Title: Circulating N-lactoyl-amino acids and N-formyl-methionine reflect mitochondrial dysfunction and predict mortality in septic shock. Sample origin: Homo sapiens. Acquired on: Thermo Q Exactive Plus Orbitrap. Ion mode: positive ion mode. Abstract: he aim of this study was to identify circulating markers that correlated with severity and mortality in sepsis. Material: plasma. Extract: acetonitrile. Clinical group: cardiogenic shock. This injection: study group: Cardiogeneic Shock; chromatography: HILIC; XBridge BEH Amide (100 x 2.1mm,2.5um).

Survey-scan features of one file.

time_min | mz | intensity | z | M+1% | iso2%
4.56 | 219.136 | 1.1e5 | - | - | -
4.56 | 247.079 | 1.1e5 | - | - | -
4.56 | 105.000 | 1.0e5 | - | - | -
4.56 | 172.040 | 1.0e5 | - | - | -
4.56 | 159.065 | 9.8e4 | - | - | -
4.56 | 423.013 | 8.6e4 | - | - | -
4.56 | 115.021 | 8.1e4 | - | - | -
4.56 | 89.042 | 7.2e4 | - | - | -
4.56 | 606.327 | 7.1e4 | - | - | -
4.56 | 309.939 | 6.9e4 | - | - | -
4.56 | 220.151 | 6.8e4 | - | - | -
4.56 | 283.140 | 6.1e4 | - | - | -
4.56 | 170.092 | 5.9e4 | - | - | -
4.56 | 88.022 | 5.6e4 | - | - | -
4.56 | 163.053 | 5.5e4 | - | - | -
4.56 | 115.050 | 5.5e4 | - | - | -
4.56 | 245.037 | 4.5e4 | - | - | -
4.58 | 224.113 | 4.4e5 | - | - | -
4.58 | 350.121 | 3.2e5 | - | - | -
4.58 | 356.141 | 2.7e5 | - | - | -
4.58 | 195.113 | 1.3e5 | - | - | -
4.58 | 261.217 | 1.2e5 | - | - | -
4.58 | 209.996 | 8.1e4 | - | - | -
4.58 | 203.052 | 7.6e4 | - | - | -
4.58 | 935.317 | 6.9e4 | - | - | -
4.58 | 580.143 | 5.1e4 | - | - | -
4.62 | 335.217 | 2.4e5 | - | - | -
4.64 | 273.121 | 6.0e5 | - | - | -
4.64 | 104.102 | 5.5e5 | - | - | -
4.64 | 144.044 | 3.0e5 | - | - | -
4.64 | 299.137 | 2.9e5 | - | - | -
4.64 | 328.139 | 2.6e5 | - | - | -
4.64 | 334.159 | 2.5e5 | - | - | -
4.64 | 260.149 | 1.5e5 | - | - | -
4.64 | 627.167 | 1.4e5 | - | - | -
4.64 | 367.150 | 8.1e4 | - | - | -
4.66 | 378.259 | 8.2e5 | - | - | -
4.66 | 309.178 | 7.4e5 | - | - | -
4.66 | 352.244 | 5.2e5 | - | - | -
4.66 | 236.162 | 4.7e5 | - | - | -
4.66 | 182.058 | 3.8e5 | - | - | -
4.66 | 262.178 | 3.8e5 | - | - | -
4.66 | 317.056 | 1.7e5 | - | - | -
4.66 | 128.953 | 1.6e5 | - | - | -
4.66 | 158.040 | 1.4e5 | - | - | -
4.66 | 222.183 | 8.1e4 | - | - | -
4.68 | 145.099 | 1.0e6 | - | - | -
4.68 | 317.207 | 3.7e5 | - | - | -
4.68 | 343.222 | 2.3e5 | - | - | -
4.68 | 74.060 | 1.9e5 | - | - | -
4.68 | 189.069 | 1.9e5 | - | - | -
4.68 | 110.071 | 1.1e5 | - | - | -
4.70 | 104.103 | 7.7e5 | - | - | -
4.70 | 118.128 | 6.8e5 | - | - | -
4.70 | 203.979 | 2.4e5 | - | - | -
4.70 | 104.118 | 1.6e5 | - | - | -
4.70 | 152.068 | 1.6e5 | - | - | -
4.70 | 120.011 | 1.4e5 | - | - | -
4.70 | 248.198 | 6.5e4 | - | - | -
4.72 | 156.077 | 5.0e5 | - | - | -
4.72 | 118.096 | 2.5e5 | - | - | -
4.72 | 449.004 | 1.2e5 | - | - | -
4.72 | 118.103 | 1.2e5 | - | - | -
4.74 | 98.096 | 1.0e6 | - | - | -
4.74 | 178.086 | 7.4e5 | - | - | -
4.74 | 177.134 | 5.5e5 | - | - | -
4.74 | 104.098 | 1.3e5 | - | - | -
4.74 | 185.004 | 1.1e5 | - | - | -
4.76 | 492.222 | 1.9e5 | - | - | -
4.76 | 206.028 | 1.3e5 | - | - | -
4.76 | 612.139 | 9.8e4 | - | - | -
4.78 | 134.117 | 9.6e5 | - | - | -
4.78 | 433.031 | 5.1e5 | - | - | -
4.78 | 799.109 | 4.5e5 | 1 | 17 | -
4.78 | 137.060 | 4.3e5 | - | - | -
4.78 | 427.023 | 3.8e5 | - | - | -
4.78 | 166.086 | 3.4e5 | - | - | -
4.78 | 103.054 | 2.8e5 | - | - | -
4.78 | 243.984 | 1.8e5 | - | - | -
4.78 | 251.196 | 1.8e5 | - | - | -
4.78 | 258.108 | 1.8e5 | - | - | -
4.78 | 616.070 | 1.7e5 | - | - | -
4.78 | 150.055 | 1.0e5 | - | - | -
4.78 | 153.066 | 6.7e4 | - | - | -
4.80 | 118.065 | 1.1e6 | 1 | 8 | -
4.80 | 226.045 | 1.0e6 | 1 | 11 | -
4.80 | 121.065 | 8.0e5 | - | - | -
4.80 | 228.010 | 7.0e5 | - | - | -
4.80 | 183.078 | 7.0e5 | - | - | -
4.80 | 107.049 | 5.0e5 | - | - | -
4.80 | 134.060 | 4.9e5 | - | - | -
4.80 | 109.065 | 2.2e5 | - | - | -
4.80 | 363.154 | 2.2e5 | - | - | -
4.80 | 164.070 | 2.1e5 | - | - | -
4.80 | 148.114 | 2.1e5 | - | - | -
4.80 | 223.107 | 1.9e5 | - | - | -
4.80 | 77.038 | 1.6e5 | - | - | -
4.80 | 638.052 | 1.6e5 | - | - | -
4.80 | 168.044 | 1.5e5 | - | - | -
4.80 | 472.949 | 1.3e5 | - | - | -
4.80 | 306.029 | 1.3e5 | - | - | -
4.80 | 201.159 | 1.3e5 | - | - | -
4.80 | 190.025 | 1.1e5 | - | - | -
4.80 | 220.037 | 1.1e5 | - | - | -
4.80 | 636.085 | 1.0e5 | - | - | -
4.80 | 843.071 | 1.0e5 | - | - | -
4.80 | 92.037 | 9.6e4 | - | - | -
4.80 | 181.046 | 9.2e4 | - | - | -
4.80 | 146.060 | 9.2e4 | - | - | -
4.82 | 383.057 | 5.2e5 | 1 | 16 | -
4.82 | 307.026 | 3.7e5 | - | - | -
4.82 | 392.112 | 2.7e5 | - | - | -
4.82 | 165.991 | 1.8e5 | - | - | -
4.82 | 286.128 | 1.7e5 | - | - | -
4.82 | 241.079 | 1.5e5 | - | - | -
4.82 | 208.060 | 1.2e5 | - | - | -
4.82 | 495.075 | 1.1e5 | - | - | -
4.82 | 450.968 | 1.1e5 | - | - | -
4.82 | 565.261 | 1.0e5 | - | - | -
4.82 | 339.141 | 8.0e4 | - | - | -
4.82 | 214.089 | 4.7e4 | - | - | -
4.84 | 122.081 | 7.4e5 | - | - | -
4.84 | 118.066 | 7.0e5 | 1 | 12 | -
4.84 | 391.101 | 6.2e5 | - | - | -
4.84 | 144.009 | 4.6e5 | - | - | -
4.84 | 223.965 | 3.9e5 | - | - | -
4.84 | 350.084 | 2.0e5 | - | - | -
4.84 | 407.075 | 1.9e5 | - | - | -
4.84 | 261.921 | 1.7e5 | - | - | -
4.84 | 221.075 | 1.7e5 | - | - | -
4.84 | 187.107 | 1.7e5 | - | - | -
4.84 | 267.930 | 1.6e5 | - | - | -
4.84 | 344.158 | 1.6e5 | - | - | -
4.84 | 390.105 | 1.4e5 | - | - | -
4.84 | 279.084 | 1.4e5 | - | - | -
4.84 | 104.123 | 1.2e5 | - | - | -
4.84 | 337.175 | 1.2e5 | - | - | -
4.84 | 247.943 | 1.0e5 | - | - | -
4.84 | 408.073 | 1.0e5 | - | - | -
4.84 | 101.071 | 7.1e4 | - | - | -
4.84 | 87.055 | 6.5e4 | - | - | -
4.84 | 281.030 | 6.4e4 | - | - | -
4.84 | 435.252 | 5.9e4 | - | - | -
4.84 | 159.064 | 5.4e4 | - | - | -
4.84 | 761.587 | 4.5e4 | - | - | -
4.86 | 147.076 | 8.1e5 | - | - | -
4.86 | 319.062 | 4.1e5 | - | - | -
4.86 | 136.043 | 3.6e5 | - | - | -
4.86 | 72.083 | 2.2e5 | - | - | -
4.86 | 159.113 | 2.0e5 | - | - | -
4.86 | 118.072 | 2.0e5 | - | - | -
4.86 | 90.091 | 1.4e5 | - | - | -
4.86 | 337.142 | 7.5e4 | - | - | -
4.86 | 81.053 | 6.0e4 | - | - | -
4.86 | 318.181 | 5.4e4 | - | - | -
4.86 | 72.101 | 5.4e4 | - | - | -
4.86 | 72.073 | 5.2e4 | - | - | -
4.88 | 188.103 | 5.2e5 | - | - | -
4.88 | 98.035 | 4.3e5 | - | - | -
4.88 | 175.071 | 3.7e5 | - | - | -
4.88 | 263.142 | 3.3e5 | - | - | -
4.88 | 74.024 | 3.2e5 | - | - | -
4.88 | 316.982 | 2.8e5 | - | - | -
4.88 | 162.050 | 2.7e5 | - | - | -
4.88 | 115.061 | 2.6e5 | - | - | -
4.88 | 337.109 | 2.4e5 | - | - | -
4.88 | 315.104 | 1.9e5 | - | - | -
4.88 | 155.081 | 1.8e5 | - | - | -
4.88 | 473.995 | 1.7e5 | - | - | -
4.88 | 495.977 | 1.4e5 | - | - | -
4.88 | 96.081 | 1.2e5 | - | - | -
4.88 | 161.094 | 9.7e4 | - | - | -
4.88 | 327.046 | 9.0e4 | - | - | -
4.88 | 323.000 | 8.7e4 | - | - | -
4.88 | 113.071 | 8.5e4 | - | - | -
4.88 | 263.196 | 7.9e4 | - | - | -
4.88 | 72.061 | 7.6e4 | - | - | -
4.88 | 171.981 | 6.7e4 | - | - | -
4.88 | 103.087 | 5.3e4 | - | - | -
4.90 | 243.101 | 8.9e5 | - | - | -
4.90 | 523.047 | 5.6e5 | - | - | -
4.90 | 420.014 | 4.4e5 | - | - | -
4.90 | 130.050 | 3.3e5 | - | - | -
4.90 | 273.018 | 3.0e5 | - | - | -
4.90 | 118.101 | 2.5e5 | - | - | -
4.90 | 315.127 | 2.3e5 | - | - | -
4.90 | 493.130 | 2.1e5 | - | - | -
4.90 | 307.095 | 1.9e5 | - | - | -
4.90 | 73.078 | 1.8e5 | - | - | -
4.90 | 118.130 | 1.6e5 | - | - | -
4.90 | 759.571 | 1.1e5 | - | - | -
4.90 | 400.028 | 1.1e5 | - | - | -
4.90 | 150.000 | 1.1e5 | - | - | -
4.90 | 641.317 | 1.0e5 | - | - | -
4.90 | 588.993 | 1.0e5 | - | - | -
4.90 | 601.264 | 1.0e5 | - | - | -
4.90 | 760.581 | 9.2e4 | - | - | -
4.90 | 171.113 | 8.6e4 | - | - | -
4.90 | 228.098 | 8.5e4 | - | - | -
4.90 | 299.139 | 8.3e4 | - | - | -
